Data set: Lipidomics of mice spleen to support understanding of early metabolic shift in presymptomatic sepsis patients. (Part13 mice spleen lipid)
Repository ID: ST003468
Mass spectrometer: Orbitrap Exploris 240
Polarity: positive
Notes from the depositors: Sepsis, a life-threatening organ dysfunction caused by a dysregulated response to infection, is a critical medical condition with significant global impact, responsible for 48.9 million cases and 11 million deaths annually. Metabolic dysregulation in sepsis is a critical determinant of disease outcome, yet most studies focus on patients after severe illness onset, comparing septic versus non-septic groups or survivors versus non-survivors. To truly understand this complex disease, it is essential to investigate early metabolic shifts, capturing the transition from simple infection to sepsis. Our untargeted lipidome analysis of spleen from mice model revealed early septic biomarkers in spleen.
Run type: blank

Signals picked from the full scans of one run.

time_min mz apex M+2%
0.57 476.307 3.4e5 -
0.57 273.142 3.3e5 -
0.57 520.333 3.1e5 -
0.58 217.105 1.6e6 -
0.58 202.180 1.0e6 -
0.58 237.052 7.0e5 -
0.58 226.951 5.5e5 -
0.58 261.131 5.0e5 -
0.58 388.254 4.5e5 -
0.58 283.175 4.4e5 -
0.58 432.280 4.2e5 -
0.58 344.228 3.2e5 -
0.58 430.914 3.2e5 -
0.58 327.201 2.5e5 -
0.58 424.897 2.5e5 -
0.58 245.100 2.4e5 -
0.59 288.922 7.1e5 -
0.59 215.070 5.4e5 -
0.59 239.149 4.7e5 -
0.59 333.215 2.4e5 -
0.60 347.231 2.7e5 -
0.62 215.125 7.8e5 -
0.63 218.211 9.4e6 1
0.63 273.167 9.5e5 -
0.64 219.174 3.8e6 2
0.64 298.217 2.2e6 -
0.64 251.185 5.3e5 -
0.64 331.209 3.0e5 -
0.64 278.233 2.4e5 -
0.65 234.206 1.2e7 1
0.65 309.227 7.0e5 -
0.65 382.280 2.5e5 -
0.66 216.196 1.0e6 -
0.66 292.264 9.5e5 -
0.66 232.191 4.3e5 -
0.66 367.269 2.9e5 -
0.66 226.180 2.6e5 -
0.67 440.322 2.5e5 -
0.68 442.337 3.1e5 -
0.69 246.243 6.1e6 1
0.69 228.196 2.7e5 -
0.70 202.217 2.5e6 -
0.71 262.238 8.0e6 1
0.73 267.195 3.6e5 -
0.75 244.227 7.7e5 -
0.75 415.212 7.4e5 -
0.75 488.301 6.5e5 -
0.75 202.180 3.6e5 -
0.75 226.217 3.3e5 -
0.78 318.300 5.2e5 -
0.79 274.274 2.2e7 1
0.80 460.269 6.2e5 -
0.81 230.248 8.0e6 1
0.81 334.295 4.0e5 -
0.81 295.227 3.3e5 -
0.82 214.918 2.6e5 -
0.84 290.269 2.1e7 2
0.85 253.180 3.7e5 -
0.85 244.263 2.9e5 -
0.86 288.253 3.9e5 -
0.87 288.290 8.5e5 -
0.89 272.258 1.8e6 -
0.89 254.248 3.8e5 -
0.90 230.211 2.9e5 -
0.92 304.285 8.9e5 -
0.98 302.305 1.2e6 2
1.02 258.279 4.6e5 -
1.06 318.300 8.1e5 -
1.07 297.082 1.3e6 -
1.07 223.064 9.7e5 -
1.07 389.112 6.8e5 21
1.07 434.170 5.9e5 22
1.07 411.094 5.1e5 18
1.07 298.082 2.9e5 -
1.08 299.062 5.5e5 -
1.08 371.101 3.9e5 18
1.08 427.068 3.5e5 26
1.08 282.905 2.7e5 -
1.16 258.243 8.9e5 -
1.40 402.358 3.5e5 -
1.41 529.399 1.1e7 5
1.41 463.131 2.8e6 24
1.41 297.082 1.2e6 -
1.41 223.064 1.1e6 -
1.41 528.392 6.7e5 -
1.41 299.062 5.7e5 -
1.41 485.113 5.1e5 27
1.41 480.157 4.9e5 30
1.41 501.086 4.4e5 34
1.42 508.188 1.5e6 29
1.42 371.101 1.5e6 18
1.42 445.120 9.6e5 24
1.42 298.082 2.7e5 -
1.46 636.424 2.9e5 -
1.48 487.352 5.7e5 -
1.56 675.262 2.8e5 -
1.57 654.332 1.5e7 8
1.57 710.394 7.7e6 11
1.57 637.305 4.4e6 7
1.57 682.363 4.1e6 9
1.57 696.379 1.3e6 12
1.57 659.287 5.0e5 9
1.57 738.426 3.4e5 -
1.58 680.348 5.4e5 -
1.69 219.174 2.6e5 -
2.00 430.389 3.0e5 -
2.01 554.176 3.9e6 34
2.01 371.101 3.6e6 18
2.01 582.207 1.1e6 32
2.01 537.149 9.7e5 33
2.01 519.139 3.8e5 31
2.01 355.070 3.0e5 20
2.01 575.105 2.5e5 39
2.07 270.316 6.8e5 -
2.23 371.101 6.6e5 18
2.92 628.195 6.3e6 43
2.92 656.226 7.9e5 44
2.92 371.101 6.6e5 18
2.92 223.064 5.0e5 -
2.92 611.168 3.1e5 38
3.23 445.120 6.0e5 21
3.23 522.204 4.1e5 33
3.38 521.118 1.0e6 31
3.38 299.062 3.7e5 -
3.38 223.064 2.3e5 -
3.46 538.145 1.5e6 32
3.58 538.145 1.2e6 33
3.58 521.118 1.0e6 29
3.58 368.425 4.0e5 -
3.75 702.214 8.6e6 49
3.76 730.245 6.5e5 49
3.94 338.342 3.2e5 -
4.16 596.223 6.7e5 35
4.35 640.195 3.3e5 47
4.36 613.164 1.9e6 -
4.37 595.137 4.4e5 48
4.38 614.162 1.3e6 17
4.40 612.164 3.2e6 -
4.44 566.176 2.6e5 29
4.50 801.552 3.5e5 14
4.50 822.481 3.0e5 23
4.77 776.232 5.6e6 60
4.77 804.264 5.2e5 56
5.17 736.543 6.5e5 -
5.42 640.195 8.6e5 41
5.42 670.242 5.0e5 42
5.71 640.195 2.5e5 53
5.76 686.182 2.2e6 47
6.16 850.251 3.4e6 64
6.17 878.283 3.4e5 66
6.58 759.588 9.4e5 13
6.58 570.547 3.9e5 8
6.58 742.561 2.4e5 -
7.02 738.647 3.3e6 11
7.18 714.214 6.3e5 47
7.18 744.261 3.3e5 60
7.22 536.165 1.6e6 32
7.56 760.201 6.6e5 58
8.06 924.270 1.8e6 82
8.17 753.613 2.9e7 11
8.17 752.607 1.8e6 -
8.19 775.595 7.8e5 -
8.81 711.566 2.4e5 14
9.21 473.399 4.4e5 7
9.22 546.488 8.1e5 9
9.22 490.426 8.0e5 7
9.24 518.457 5.0e5 -
9.24 532.473 2.5e5 -
9.57 610.184 1.2e6 42
10.52 998.289 9.9e5 -
10.55 708.512 1.7e6 14
10.55 999.290 9.8e5 56
10.55 723.532 3.2e5 -
10.56 736.543 5.3e6 14
10.56 663.454 1.2e6 13
10.58 680.480 8.5e5 12
10.58 722.528 5.5e5 -
10.59 685.436 2.9e5 -
10.61 764.574 2.7e5 -
12.28 684.203 5.1e5 52
13.17 869.448 3.3e5 -
13.17 792.578 2.4e5 -
13.18 704.517 2.3e5 -
13.19 716.523 4.0e5 -
13.19 759.810 3.3e5 -
13.19 908.236 3.0e5 -
13.19 1082.552 3.0e5 -
13.19 909.238 2.9e5 46
13.19 1082.801 2.5e5 -
13.19 760.553 2.3e5 -
13.20 1072.307 2.8e6 107
13.20 1096.812 5.6e5 -
13.20 784.577 4.4e5 -
13.20 796.585 4.0e5 -
13.20 778.579 3.8e5 -
13.20 836.956 3.2e5 -
13.20 1097.064 3.2e5 -
13.20 847.620 3.0e5 -
13.20 774.900 2.7e5 -
13.20 880.648 2.7e5 -
13.20 1128.373 2.4e5 -
13.20 803.837 2.4e5 -
13.21 745.548 6.6e5 -
13.21 810.846 4.1e5 -
13.21 468.390 3.7e5 -
13.21 740.878 3.6e5 -
13.21 740.218 3.6e5 -
13.21 813.596 3.5e5 -
13.21 791.584 3.4e5 -
13.21 757.558 3.1e5 -
13.21 765.436 2.8e5 -
13.21 785.455 2.7e5 -
13.22 823.606 6.3e5 -
13.22 482.405 5.2e5 -
13.22 818.101 5.1e5 -
13.22 805.342 5.1e5 -
13.22 798.088 4.9e5 -
13.22 797.965 4.6e5 -
13.22 767.065 4.3e5 -
13.22 720.536 3.7e5 -
13.22 782.077 3.7e5 -
13.22 724.534 3.5e5 -
13.22 710.520 3.5e5 -
13.22 767.189 3.2e5 -
13.22 787.327 3.2e5 -
13.22 767.314 3.1e5 -
13.22 755.983 3.0e5 -
13.22 733.545 2.9e5 -
13.22 984.725 2.9e5 -
13.22 893.662 2.8e5 -
13.22 781.825 2.8e5 -
13.22 556.442 2.7e5 -
13.22 614.483 2.7e5 -
13.22 792.830 2.6e5 -
13.22 424.363 2.5e5 -
13.23 765.063 6.3e5 -
13.23 768.566 5.8e5 -
13.23 779.575 5.6e5 -
13.23 786.579 5.0e5 -
13.23 807.094 4.8e5 -
13.23 768.941 4.5e5 -
13.23 753.558 4.2e5 -
13.23 838.114 3.7e5 -
13.23 783.703 3.6e5 -
13.23 765.314 3.5e5 -
13.23 570.458 3.5e5 -
13.23 1111.322 3.4e5 -
13.23 747.057 3.4e5 -
13.23 881.260 3.4e5 -
13.23 784.077 3.3e5 -
13.23 914.675 3.1e5 -
13.23 755.057 3.1e5 -
13.23 719.534 3.1e5 -
13.23 726.536 3.1e5 -
13.23 881.058 3.0e5 -
13.23 737.389 2.9e5 -
13.23 917.669 2.8e5 -
13.23 361.366 2.8e5 -
13.23 894.998 2.7e5 -
13.23 1111.072 2.6e5 -
13.23 540.447 2.6e5 -
13.23 853.197 2.5e5 -
13.23 714.526 2.4e5 -
13.24 774.569 6.6e5 -
13.24 748.553 6.0e5 -
13.24 743.547 6.0e5 -
13.24 794.334 5.7e5 -
13.24 799.590 5.1e5 -
13.24 825.606 4.9e5 -
13.24 526.431 4.8e5 -
13.24 852.627 4.7e5 -
13.24 776.574 4.6e5 -
13.24 789.079 4.4e5 -
13.24 840.119 4.2e5 -
13.24 799.838 4.0e5 -
13.24 438.379 3.9e5 -
13.24 779.824 3.9e5 -
13.24 888.652 3.6e5 -
13.24 790.957 3.6e5 -
13.24 892.865 3.5e5 -
13.24 800.209 3.4e5 -
13.24 812.722 3.2e5 -
13.24 763.311 3.1e5 -
13.24 512.416 3.0e5 -
13.24 745.050 2.9e5 -
13.24 774.320 2.9e5 -
13.24 718.532 2.7e5 -
13.24 452.395 2.7e5 -
13.24 701.526 2.5e5 -
13.26 832.610 8.4e5 -
13.26 821.604 7.4e5 -
13.26 801.589 5.8e5 -
13.26 732.542 5.7e5 -
13.26 770.567 5.5e5 -
13.26 794.584 5.0e5 -
13.26 624.237 4.9e5 -
13.26 859.632 4.9e5 -
13.26 805.095 4.7e5 -
13.26 821.727 4.7e5 -
13.26 760.059 4.6e5 -
13.26 759.895 4.6e5 -
13.26 869.645 4.4e5 -
13.26 890.653 4.2e5 -
13.26 769.898 4.1e5 -
13.26 808.970 4.0e5 -
13.26 756.897 4.0e5 -
13.26 755.112 4.0e5 -
13.26 783.327 4.0e5 -
13.26 805.467 3.8e5 -
13.26 781.452 3.7e5 -
13.26 801.841 3.5e5 -
13.26 796.460 3.4e5 -
13.26 841.741 3.3e5 -
13.26 796.211 3.3e5 -
13.26 781.700 3.3e5 -
13.26 720.873 3.2e5 -
13.26 816.349 3.2e5 -
13.26 788.956 3.1e5 -
13.26 807.345 3.1e5 -
13.26 1126.335 2.9e5 -
13.26 904.074 2.8e5 -
13.26 813.097 2.7e5 -
13.26 747.220 2.5e5 -
13.26 919.675 2.5e5 -
13.27 790.583 9.6e5 -
13.27 796.086 6.0e5 -
13.27 761.561 5.9e5 75
13.27 814.223 5.6e5 -
13.27 834.235 5.3e5 -
13.27 811.097 5.1e5 -
13.27 1125.831 5.0e5 -
13.27 740.550 4.8e5 -
13.27 803.091 4.7e5 -
13.27 808.719 4.4e5 -
13.27 821.355 4.3e5 -
13.27 809.094 4.2e5 -
13.27 746.888 4.2e5 -
13.27 785.328 4.0e5 -
13.27 841.868 4.0e5 -
13.27 799.962 3.8e5 -
13.27 904.273 3.8e5 -
13.27 728.538 3.5e5 -
13.27 767.786 3.3e5 -
13.27 788.831 3.3e5 -
13.27 1125.582 3.0e5 -
13.27 766.451 2.8e5 -
13.28 803.590 8.2e5 -
13.28 781.577 6.7e5 -
13.28 816.100 6.6e5 -
13.28 756.561 6.6e5 -
13.28 803.468 6.2e5 -
13.28 797.586 5.3e5 -
13.28 847.121 5.1e5 -
13.28 796.336 5.0e5 -
13.28 836.618 4.9e5 -
13.28 805.216 4.8e5 -
13.28 753.222 4.7e5 -
13.28 927.688 4.7e5 -
13.28 785.079 4.5e5 -
13.28 777.827 4.4e5 -
13.28 797.714 4.4e5 -
13.28 801.470 4.3e5 -
13.28 810.721 4.1e5 -
13.28 803.215 4.1e5 -
13.28 828.985 4.1e5 -
13.28 816.477 3.9e5 -
13.28 768.818 3.9e5 -
13.28 751.775 3.9e5 -
13.28 797.837 3.9e5 -
13.28 786.955 3.8e5 -
13.28 807.593 3.7e5 -
13.28 838.239 3.7e5 -
13.28 915.881 3.6e5 -
13.28 792.705 3.6e5 -
13.28 873.641 3.6e5 -
13.28 834.487 3.5e5 -
13.28 792.085 3.4e5 -
13.28 766.411 3.0e5 -
13.28 861.756 3.0e5 -
13.28 905.661 2.8e5 -
13.28 1140.094 2.7e5 -
13.28 533.280 2.4e5 -
13.29 777.574 8.3e5 -
13.29 817.979 7.4e5 -
13.29 810.472 7.0e5 -
13.29 845.121 6.4e5 -
13.29 751.558 6.3e5 -
13.29 828.733 6.2e5 -
13.29 774.236 5.9e5 -
13.29 843.370 5.8e5 -
13.29 823.355 5.5e5 -
13.29 823.479 5.3e5 -
13.29 783.577 4.9e5 -
13.29 772.680 4.9e5 -
13.29 812.598 4.9e5 -
13.29 774.461 4.8e5 -
13.29 792.459 4.7e5 -
13.29 735.542 4.6e5 -
13.29 854.377 4.6e5 -
13.29 798.591 4.5e5 -
